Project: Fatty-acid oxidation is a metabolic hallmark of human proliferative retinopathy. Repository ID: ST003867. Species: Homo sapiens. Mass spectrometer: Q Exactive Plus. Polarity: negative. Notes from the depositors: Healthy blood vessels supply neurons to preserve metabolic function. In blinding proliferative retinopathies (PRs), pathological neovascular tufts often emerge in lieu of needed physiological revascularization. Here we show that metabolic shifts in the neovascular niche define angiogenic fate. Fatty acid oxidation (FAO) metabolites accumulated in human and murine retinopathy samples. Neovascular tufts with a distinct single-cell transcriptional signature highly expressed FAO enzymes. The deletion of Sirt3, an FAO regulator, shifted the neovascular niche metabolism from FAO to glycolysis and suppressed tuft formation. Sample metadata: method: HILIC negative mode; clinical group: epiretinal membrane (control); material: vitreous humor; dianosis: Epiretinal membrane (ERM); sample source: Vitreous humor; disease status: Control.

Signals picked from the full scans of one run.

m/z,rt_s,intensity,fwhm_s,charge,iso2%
94.981,644,8.0e6,3,-,-
94.981,652,7.9e6,6,-,-
343.046,652,3.0e6,8,1,3
94.981,658,8.8e6,4,-,-
94.981,663,8.5e6,3,-,-
94.981,665,8.6e6,7,-,-
94.981,672,8.3e6,2,-,-
94.981,675,9.1e6,4,-,-
94.981,678,8.9e6,2,-,-
94.981,680,8.9e6,7,-,-
94.981,688,8.7e6,3,-,-
94.981,692,7.8e6,1,-,-
94.981,697,8.8e6,3,-,-
94.981,703,9.4e6,2,-,-
94.981,705,8.0e6,2,-,-
94.981,708,7.7e6,1,-,-
94.981,710,8.7e6,2,-,-
370.869,714,3.1e6,170,-,-
94.981,715,9.0e6,4,-,-
94.981,723,8.3e6,2,-,-
94.981,726,8.7e6,2,-,-
419.089,726,2.8e6,11,-,-
292.892,727,6.3e6,210,-,-
94.981,730,9.6e6,3,-,-
310.902,730,6.2e6,199,-,-
94.981,732,8.8e6,2,-,-
232.925,733,1.8e7,293,-,-
94.981,733,9.3e6,2,-,-
233.924,733,2.7e6,292,-,-
292.946,736,2.4e6,288,-,-
94.981,739,8.8e6,2,-,-
94.981,742,8.8e6,2,-,-
94.981,743,8.1e6,2,-,-
94.981,746,8.4e6,3,-,-
94.981,749,8.5e6,2,-,-
94.981,752,7.9e6,3,-,-
94.981,755,7.8e6,4,-,-
419.089,756,2.6e6,17,1,-
94.981,758,8.4e6,4,-,-
94.981,764,8.0e6,2,-,-
94.981,765,8.1e6,4,-,-
365.055,765,6.1e6,198,2,-
94.981,770,7.9e6,3,-,-
94.981,773,8.0e6,1,-,-
120.523,775,2.6e6,1,-,-
142.518,776,1.9e6,3,-,-
94.981,776,6.8e6,2,-,-
120.523,778,3.7e6,1,-,-
196.053,778,2.6e6,9,-,-
164.012,778,1.4e7,9,2,-
329.031,778,6.5e6,9,1,3
120.022,779,2.7e7,9,1,-
142.017,779,1.6e7,9,-,-
142.518,779,2.4e6,6,-,-
94.981,781,7.7e6,2,-,-
94.981,785,7.8e6,3,-,-
94.981,787,8.0e6,2,-,-
243.368,791,3.1e6,164,-,-
94.981,793,8.3e6,7,-,-
94.981,798,7.8e6,4,-,-
94.981,803,8.5e6,2,-,-
94.981,805,8.1e6,2,-,-
94.981,807,8.6e6,2,-,-
243.034,807,6.9e6,175,-,-
94.981,808,8.3e6,4,-,-
94.981,812,7.9e6,2,-,-
94.981,815,8.1e6,2,-,-
94.981,822,8.0e6,2,-,-
94.981,823,7.6e6,2,-,-
94.981,827,9.2e6,2,-,-
76.970,829,1.9e6,2,-,-
94.981,829,1.0e7,2,-,-
76.970,830,2.0e6,1,-,-
94.981,831,1.2e7,3,-,-
228.370,831,3.3e6,158,3,-
76.970,832,2.0e6,2,-,-
213.707,833,2.1e6,117,-,-
172.958,833,6.6e7,192,-,-
232.979,833,2.9e6,405,-,-
94.981,834,1.1e7,3,-,-
155.002,834,4.8e6,284,-,-
410.084,834,2.3e6,121,-,-
76.970,834,2.3e6,3,-,-
94.981,836,1.1e7,2,-,-
76.970,837,2.2e6,3,-,-
94.981,838,1.0e7,3,-,-
94.981,841,1.1e7,2,-,-
76.970,842,2.1e6,1,-,-
76.970,843,2.3e6,1,-,-
94.981,843,1.1e7,2,-,-
94.981,844,1.1e7,1,-,-
76.970,846,2.4e6,4,-,-
172.958,846,6.7e7,70,-,-
173.958,846,7.0e6,455,-,-
89.024,849,2.0e6,3,-,-
94.981,850,1.1e7,4,-,-
76.970,850,2.5e6,3,-,-
248.973,850,3.1e6,21,-,-
511.328,850,2.2e6,48,1,-
94.981,852,1.0e7,2,-,-
89.024,852,2.0e6,1,-,-
76.970,855,2.3e6,3,-,-
94.981,857,9.7e6,2,-,-
94.981,859,8.7e6,2,-,-
94.981,862,8.4e6,2,-,-
76.970,862,2.1e6,6,-,-
94.981,864,8.4e6,5,-,-
89.024,864,2.0e6,1,-,-
89.024,871,2.5e6,4,-,-
94.981,874,5.7e6,4,-,-
89.024,874,2.8e6,3,-,-
94.981,878,5.0e6,8,-,-
89.024,880,3.2e6,8,-,-
89.024,883,3.6e6,1,-,-
94.981,885,3.5e6,2,-,-
89.024,885,3.7e6,2,-,-
89.024,889,4.4e6,1,-,-
255.233,890,3.0e6,9,1,2
89.024,891,4.6e6,2,-,-
89.024,891,4.9e6,2,-,-
89.024,893,4.3e6,1,-,-
248.973,897,1.1e7,16,-,-
89.024,902,2.8e6,5,-,-
94.981,903,4.4e6,11,-,-
94.981,904,4.9e6,3,-,-
94.981,907,5.5e6,2,-,-
94.981,910,6.7e6,2,-,-
76.970,910,1.9e6,2,-,-
94.981,911,6.2e6,2,-,-
94.981,912,6.8e6,2,-,-
89.024,913,2.0e6,4,1,-
176.043,913,2.0e6,44,-,-
76.970,914,2.5e6,4,-,-
76.970,915,2.7e6,2,-,-
76.970,917,2.9e6,2,-,-
94.981,918,8.1e6,5,-,-
76.970,919,3.3e6,2,-,-
94.981,920,8.6e6,2,-,-
76.970,921,3.1e6,1,-,-
76.970,925,3.8e6,2,-,-
89.024,925,1.9e6,8,-,-
94.981,926,9.0e6,8,-,-
76.970,928,4.0e6,3,-,-
76.970,930,4.2e6,1,-,-
76.970,932,4.6e6,5,-,-
90.986,935,2.8e6,11,-,-
108.996,936,1.4e7,17,-,-
76.970,937,4.7e6,4,-,-
90.986,939,3.1e6,5,-,-
176.043,939,2.2e6,30,-,-
76.970,941,5.1e6,3,-,-
90.986,941,3.4e6,5,-,-
108.996,945,1.8e7,11,-,-
76.970,945,5.3e6,3,-,-
90.986,945,3.6e6,1,-,-
89.024,945,1.9e6,5,-,-
90.986,946,3.3e6,2,-,-
94.981,946,9.3e6,10,-,-
108.996,947,1.6e7,2,-,-
76.970,948,5.2e6,4,-,-
90.986,948,3.4e6,2,-,-
76.970,950,5.2e6,2,-,-
90.986,950,3.7e6,5,-,-
76.970,952,5.3e6,2,-,-
76.970,953,5.2e6,2,-,-
90.986,955,3.5e6,1,-,-
90.986,956,3.6e6,2,-,-
76.970,957,5.4e6,4,-,-
